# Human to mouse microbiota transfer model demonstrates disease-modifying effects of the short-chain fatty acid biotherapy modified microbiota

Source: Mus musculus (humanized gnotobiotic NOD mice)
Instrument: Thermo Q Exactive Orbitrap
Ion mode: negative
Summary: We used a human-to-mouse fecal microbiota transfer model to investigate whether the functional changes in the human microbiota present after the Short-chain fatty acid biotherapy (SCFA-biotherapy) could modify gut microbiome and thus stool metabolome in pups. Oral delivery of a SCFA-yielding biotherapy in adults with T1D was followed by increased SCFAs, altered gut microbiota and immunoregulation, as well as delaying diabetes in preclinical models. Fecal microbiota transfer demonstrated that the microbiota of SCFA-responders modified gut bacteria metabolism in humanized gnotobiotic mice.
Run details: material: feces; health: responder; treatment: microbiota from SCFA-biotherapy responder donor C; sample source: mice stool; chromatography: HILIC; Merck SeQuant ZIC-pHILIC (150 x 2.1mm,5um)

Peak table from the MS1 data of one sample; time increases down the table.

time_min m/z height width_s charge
15.89 337.077 2.9e5 18 -
15.90 230.067 3.8e5 17 -
15.90 322.077 2.8e5 23 -
15.90 241.002 2.5e5 33 -
15.90 516.204 2.2e5 13 -
15.93 104.035 2.2e6 15 1
15.93 95.986 7.5e5 24 -
15.93 108.042 3.0e5 15 -
15.93 316.134 2.8e5 21 -
15.95 300.071 3.2e5 15 -
15.95 262.039 2.2e5 18 -
15.96 218.013 1.5e6 17 -
15.98 181.014 4.4e5 19 -
15.98 323.134 3.8e5 15 -
15.98 221.067 3.3e5 49 -
15.98 303.156 2.7e5 15 -
15.98 427.231 2.3e5 16 -
15.98 259.141 2.2e5 15 -
15.98 356.194 2.2e5 17 -
16.01 313.140 7.9e5 28 -
16.01 363.091 3.0e5 50 -
16.02 299.136 1.8e6 18 1
16.02 195.030 2.5e5 15 -
16.04 322.044 2.3e5 15 1
16.04 306.084 2.3e5 18 -
16.07 257.067 5.6e5 28 -
16.07 286.079 3.5e5 104 -
16.07 317.147 3.3e5 19 1
16.07 217.035 3.3e5 21 -
16.07 160.025 2.8e5 19 -
16.07 216.135 2.6e5 17 -
16.07 228.172 2.3e5 18 -
16.07 208.061 2.1e5 37 -
16.09 305.081 1.3e6 15 -
16.09 339.109 4.1e5 16 -
16.09 255.051 3.9e5 24 -
16.09 176.028 2.2e5 20 -
16.10 128.017 4.6e5 18 -
16.10 291.072 2.9e5 20 -
16.10 301.116 2.2e5 22 -
16.12 268.086 9.2e5 14 1
16.12 116.017 6.2e5 18 -
16.12 258.061 5.7e5 26 -
16.12 289.140 5.6e5 20 1
16.13 281.125 4.9e5 14 1
16.13 293.045 4.3e5 15 1
16.13 255.135 2.3e5 17 -
16.15 157.014 2.4e5 17 -
16.16 286.060 5.2e5 16 1
16.18 223.046 1.6e6 21 1
16.18 359.062 8.3e5 18 -
16.20 240.018 8.5e5 19 1
16.20 240.051 6.9e5 18 1
16.20 321.087 5.4e5 18 -
16.20 349.161 4.3e5 47 1
16.20 379.064 3.8e5 33 -
16.20 221.012 3.5e5 15 -
16.20 284.023 2.3e5 16 -
16.20 301.079 2.2e5 27 -
16.21 212.023 5.9e5 16 -
16.23 333.059 3.9e5 13 -
16.23 327.156 2.5e5 14 1
16.23 259.130 2.4e5 12 -
16.24 218.067 1.0e6 15 -
16.26 260.023 7.2e5 17 1
16.26 286.003 6.6e5 20 -
16.26 333.082 2.5e5 24 -
16.26 359.157 2.4e5 19 -
16.27 145.014 1.3e6 17 1
16.27 167.997 9.2e5 14 -
16.27 259.046 5.5e5 29 -
16.27 421.140 3.7e5 20 1
16.29 142.498 2.1e5 20 -
16.33 247.030 3.4e5 15 -
16.35 433.181 3.6e5 23 1
16.37 371.082 4.1e5 16 1
16.37 293.100 2.2e5 14 -
16.38 168.030 7.7e5 16 -
16.40 262.057 2.3e6 17 1
16.40 104.007 5.2e5 18 -
16.40 352.088 4.5e5 20 -
16.40 300.013 2.4e5 18 -
16.41 230.030 2.3e6 17 1
16.41 291.120 4.2e5 28 1
16.41 325.093 3.1e5 15 -
16.41 130.525 2.6e5 11 -
16.43 381.214 7.1e5 19 1
16.44 315.131 1.8e6 19 1
16.47 260.125 8.1e5 14 -
16.47 178.072 6.0e5 16 -
16.49 276.072 1.6e6 24 1
16.49 260.034 9.5e5 15 1
16.49 322.078 5.5e5 19 -
16.49 122.025 3.7e5 22 -
16.50 90.971 1.7e6 87 -
16.50 327.083 1.6e6 15 1
16.50 96.970 5.3e5 18 -
16.50 323.146 2.7e5 18 -
16.50 376.172 2.1e5 15 -
16.55 261.145 6.6e5 18 1
16.57 367.198 9.1e5 16 1
16.57 295.130 5.2e5 15 1
16.57 251.140 2.5e5 18 -
16.58 274.105 6.9e5 20 -
16.58 303.131 2.3e5 16 -
16.60 503.161 1.6e6 45 -
16.60 290.088 1.2e6 17 1
16.60 187.025 5.2e5 16 -
16.61 487.305 1.7e6 186 -
16.61 489.302 5.8e5 143 -
16.61 274.140 3.0e5 18 -
16.61 161.009 2.5e5 13 -
16.63 204.913 4.1e5 79 -
16.64 156.939 4.6e5 48 -
16.66 118.958 9.5e5 72 -
16.66 176.986 2.2e5 13 -
16.69 260.041 5.6e5 13 1
16.69 488.308 4.7e5 143 -
16.69 331.126 3.5e5 18 -
16.69 714.476 2.8e5 113 -
16.71 280.013 2.1e6 15 1
16.71 220.887 1.2e6 53 -
16.71 353.072 7.3e5 36 -
16.71 163.025 2.1e5 36 -
16.72 236.861 1.2e6 38 -
16.72 182.931 9.3e5 81 -
16.72 139.503 9.0e5 14 -
16.72 219.992 2.3e5 14 -
16.72 200.903 2.3e5 42 -
16.74 200.942 5.7e5 67 -
16.74 217.005 5.1e5 14 -
16.74 298.862 2.7e5 35 -
16.75 229.046 2.6e5 18 -
16.75 317.969 2.2e5 14 -
16.77 715.472 2.6e5 95 1
16.78 96.970 6.0e5 8 -
16.78 273.061 5.5e5 19 -
16.80 198.905 1.4e6 51 -
16.80 154.915 7.4e5 49 -
16.80 238.859 2.8e5 36 -
16.80 238.888 2.7e5 61 -
16.81 217.119 1.5e6 15 1
16.81 138.941 9.0e5 82 -
16.81 541.116 2.6e5 37 -
16.81 156.952 2.3e5 62 -
16.81 276.853 2.2e5 37 -
16.83 193.035 8.7e5 38 -
16.83 162.947 7.3e5 67 -
16.83 260.905 5.6e5 48 -
16.83 216.916 4.6e5 45 -
16.84 172.917 1.4e6 80 -
16.84 194.997 2.7e5 17 -
16.86 255.075 2.2e5 14 -
16.87 95.986 2.2e6 59 -
16.87 245.125 1.9e6 15 1
16.87 254.862 3.3e5 49 -
16.87 145.014 2.8e5 14 -
16.87 446.189 2.7e5 27 -
16.89 713.473 6.1e5 118 -
16.89 283.081 2.6e5 15 -
16.92 279.017 5.6e5 22 -
16.92 161.952 2.7e5 58 -
16.92 271.046 2.2e5 20 -
16.94 287.052 7.3e5 19 1
16.94 327.107 2.6e5 14 -
16.95 217.035 4.8e5 19 -
16.95 141.974 3.0e5 56 -
16.95 345.027 2.1e5 13 -
16.97 253.038 1.5e6 16 -
16.97 241.002 4.7e5 14 -
16.97 394.184 3.9e5 22 1
16.97 635.204 2.9e5 39 1
16.98 451.328 9.8e5 93 -
17.00 307.072 1.5e6 17 -
17.00 360.134 2.7e5 14 -
17.01 289.152 2.4e6 15 1
17.01 247.130 7.9e5 19 -
17.01 544.188 5.4e5 28 -
17.01 504.165 4.1e5 40 -
17.03 275.089 2.5e5 15 -
17.04 393.058 1.4e6 16 1
17.04 357.100 1.1e6 14 -
17.04 665.214 7.9e5 40 -
17.04 277.140 6.7e5 25 -
17.04 452.332 3.5e5 67 -
17.04 95.980 2.4e5 161 -
17.04 433.193 2.2e5 39 -
17.06 317.108 1.3e6 16 -
17.06 101.024 4.0e5 61 -
17.06 493.013 3.2e5 14 -
17.06 695.234 2.9e5 13 -
17.06 290.088 2.1e5 12 -
17.07 317.197 6.7e5 12 -
17.07 677.496 4.2e5 79 -
17.07 131.082 2.2e5 23 -
17.09 673.255 1.4e6 11 1
17.09 263.114 6.0e5 20 -
17.09 351.039 4.0e5 28 -
17.09 343.144 3.8e5 16 -
17.09 395.056 3.0e5 12 -
17.10 377.086 1.1e6 16 -
17.10 711.210 4.3e5 14 1
17.10 455.058 4.3e5 16 -
17.10 397.209 3.7e5 16 -
17.10 477.039 2.8e5 17 -
17.10 361.111 2.6e5 14 -
17.10 358.104 2.1e5 12 -
17.12 299.136 8.4e5 19 -
17.12 657.281 5.9e5 12 1
17.12 455.189 5.0e5 26 1
17.12 439.084 2.5e5 16 -
17.12 259.023 2.1e5 12 -
17.13 450.209 6.3e5 19 -
17.13 347.121 4.1e5 9 -
17.13 380.141 2.2e5 12 -
17.15 390.145 3.0e5 17 -
17.16 95.986 1.6e6 17 -
17.16 513.329 5.5e5 108 -
17.18 322.078 8.0e5 16 -
17.18 291.156 6.7e5 11 -
17.18 515.124 4.6e5 26 -
17.18 438.125 4.5e5 18 -
17.18 166.984 2.7e5 132 -
17.19 400.146 6.8e5 16 1
17.19 389.167 6.6e5 24 -
17.21 317.075 6.0e5 5 -
17.21 317.208 5.9e5 4 -
17.21 191.019 3.0e5 18 -
17.21 336.094 2.3e5 26 -
17.23 333.142 5.0e5 16 1
17.23 739.497 3.1e5 80 -
17.23 741.496 2.2e5 105 -
17.24 419.178 2.7e5 18 -
17.26 325.107 5.8e5 15 -
17.27 380.077 4.1e5 17 -
17.27 262.972 3.3e5 11 -
17.29 740.494 4.8e5 172 -
17.30 451.192 3.7e5 39 -
17.30 276.072 3.0e5 17 -
17.32 239.056 6.5e5 18 1
17.33 666.217 2.6e5 41 -
17.33 267.016 2.2e5 29 1
17.35 185.009 1.2e6 15 -
17.36 345.108 2.5e5 14 -
17.38 226.035 4.8e5 13 1
17.38 139.004 2.5e5 17 -
17.39 275.136 7.8e5 15 1
17.41 179.056 8.8e5 17 1
17.41 398.193 5.2e5 15 -
17.43 420.155 2.3e6 26 1
17.43 351.098 6.6e5 18 1
17.43 461.188 4.3e5 25 1
17.44 251.140 2.7e5 22 -
17.49 381.108 1.9e6 19 1
17.50 190.051 3.5e5 16 -
17.54 278.045 4.2e5 14 -
17.54 424.195 4.2e5 18 1
17.55 178.072 1.0e6 18 -
17.60 307.013 3.0e5 30 -
17.61 275.089 3.5e5 15 1
17.63 261.146 2.3e5 32 -
17.66 456.136 3.6e5 21 -
17.66 436.194 2.4e5 19 -
17.69 203.104 7.4e5 14 1
17.71 319.162 1.8e6 15 1
17.71 305.034 9.2e5 17 1
17.72 333.141 3.5e5 17 1
17.78 516.118 2.1e5 19 1
17.80 213.007 3.9e5 19 -
17.80 262.994 2.2e5 14 -
17.85 389.167 3.3e5 21 1
17.88 476.187 2.3e5 20 1
17.89 305.147 4.7e5 14 1
17.89 377.168 4.4e5 17 -
17.93 369.067 1.3e6 18 1
17.93 193.050 2.5e5 23 1
17.96 238.044 4.9e5 20 1
17.96 379.093 2.8e5 19 -
17.96 246.062 2.1e5 16 -
17.97 152.986 3.4e5 14 -
18.00 178.965 5.4e5 14 -
18.02 96.970 6.6e5 90 -
18.02 262.057 6.5e5 15 -
18.05 380.076 6.1e5 18 1
18.05 249.004 2.5e5 16 -
18.05 98.967 2.3e5 14 -
18.10 189.088 3.8e5 16 1
18.13 479.199 8.4e5 30 1
18.18 225.007 1.0e6 14 1
18.18 243.018 8.0e5 19 1
18.18 359.124 3.1e5 18 -
18.19 339.087 2.2e5 14 -
18.24 96.960 1.2e6 11 -
18.24 381.108 8.1e5 18 -
18.32 96.960 1.7e6 5 -
18.35 514.324 1.2e6 204 1
18.36 96.970 6.1e5 15 -
18.36 244.166 2.9e5 26 1
18.38 168.981 1.0e6 13 -
18.38 357.140 6.8e5 18 1
18.38 172.958 3.4e5 66 -
18.38 154.014 3.2e5 16 1
18.38 241.002 3.2e5 18 1
18.46 191.020 1.3e6 30 -
18.46 244.046 3.5e5 20 1
18.60 286.024 4.0e5 15 1
18.62 96.969 5.5e5 9 -
18.65 173.009 2.8e5 21 -
18.66 268.046 2.9e5 16 -
18.71 182.997 5.4e5 13 1
18.71 223.025 2.9e5 19 1
18.71 286.056 2.6e5 15 -
18.71 281.032 2.5e5 26 1
18.73 279.018 9.8e5 16 1
18.73 220.976 9.6e5 24 -
18.73 198.992 7.2e5 14 1
18.73 208.976 2.2e5 14 -
18.76 118.942 2.1e6 24 -
18.76 175.025 1.8e6 13 1
18.76 152.917 8.3e5 23 -
18.76 98.956 5.8e5 20 -
18.76 136.940 4.6e5 23 -
18.76 390.115 2.5e5 14 1
18.77 194.927 1.2e6 10 -
18.77 216.909 7.0e5 15 -
18.77 285.028 3.6e5 14 -
18.77 157.014 2.5e5 12 -
18.77 88.988 2.4e5 14 -
18.79 174.937 2.7e5 9 -
18.79 192.910 2.6e5 36 -
18.79 313.068 2.5e5 11 1
18.79 549.296 2.1e5 8 1
18.80 224.056 2.6e5 12 1
18.80 180.942 2.2e5 24 -
18.82 234.992 2.5e5 13 -
18.82 438.166 2.1e5 19 -
18.85 158.934 4.2e5 41 -
18.85 264.018 3.6e5 16 -
19.09 349.161 5.8e5 22 -
19.10 344.073 2.8e5 16 1
19.13 96.970 6.3e5 36 -
19.13 238.987 3.7e5 16 1
19.13 317.051 3.4e5 19 1
19.13 134.865 2.1e5 158 -
19.15 208.976 2.3e5 15 -
19.16 98.967 2.3e5 64 -
19.20 381.108 3.4e5 17 1
19.26 210.992 8.1e5 14 1
19.35 261.007 1.1e6 21 -
19.35 254.981 4.5e5 17 1
19.40 132.868 2.3e5 152 -
19.45 298.024 2.7e5 15 1
19.48 254.013 6.6e5 19 1
19.48 231.992 2.2e5 45 -
19.49 317.146 3.1e5 22 1
19.62 168.981 5.2e5 12 1
19.67 197.009 2.3e5 22 -
19.70 302.052 1.6e6 13 1
19.70 514.324 1.1e6 153 1
19.73 740.493 2.7e5 152 -
19.80 96.970 5.6e5 20 -
19.84 298.024 3.8e5 11 1
19.87 320.978 4.8e5 10 1
19.94 98.967 2.1e5 46 -
20.00 313.156 2.4e5 32 1
20.11 288.036 1.1e6 10 1
20.14 184.976 2.5e5 10 -
20.32 96.970 5.3e5 14 -
20.33 261.007 1.3e6 16 1
20.33 192.043 2.9e5 15 2
20.36 96.970 5.6e5 6 -
20.41 307.151 5.2e5 37 1
20.46 424.229 2.9e5 13 1
20.46 98.967 2.2e5 15 -
20.50 334.035 3.2e5 10 1
20.52 96.970 5.3e5 16 -
20.54 397.103 5.1e5 13 1
20.58 338.172 2.6e5 20 -
20.65 489.302 2.9e5 152 -
20.71 236.971 4.2e5 14 1
20.77 399.236 5.6e5 11 1
20.81 409.220 3.5e5 13 1
20.84 96.960 1.2e6 7 -
20.84 245.012 6.6e5 12 1
20.84 96.970 5.2e5 16 -
20.85 180.958 2.3e5 487 -
20.87 411.236 2.3e5 15 1
20.88 344.182 5.5e5 12 1
20.88 399.226 2.5e5 9 -
20.92 96.960 1.2e6 13 -
20.93 203.140 2.4e5 13 1
20.95 351.203 4.9e5 12 1
20.96 429.246 3.4e5 16 1
20.98 487.305 8.2e5 157 1
20.98 96.970 4.9e5 14 -
20.98 381.213 2.7e5 12 1
20.99 326.172 3.9e5 25 1
21.04 467.224 2.4e5 13 1
21.04 713.473 2.4e5 134 1
21.06 427.230 4.4e5 21 1
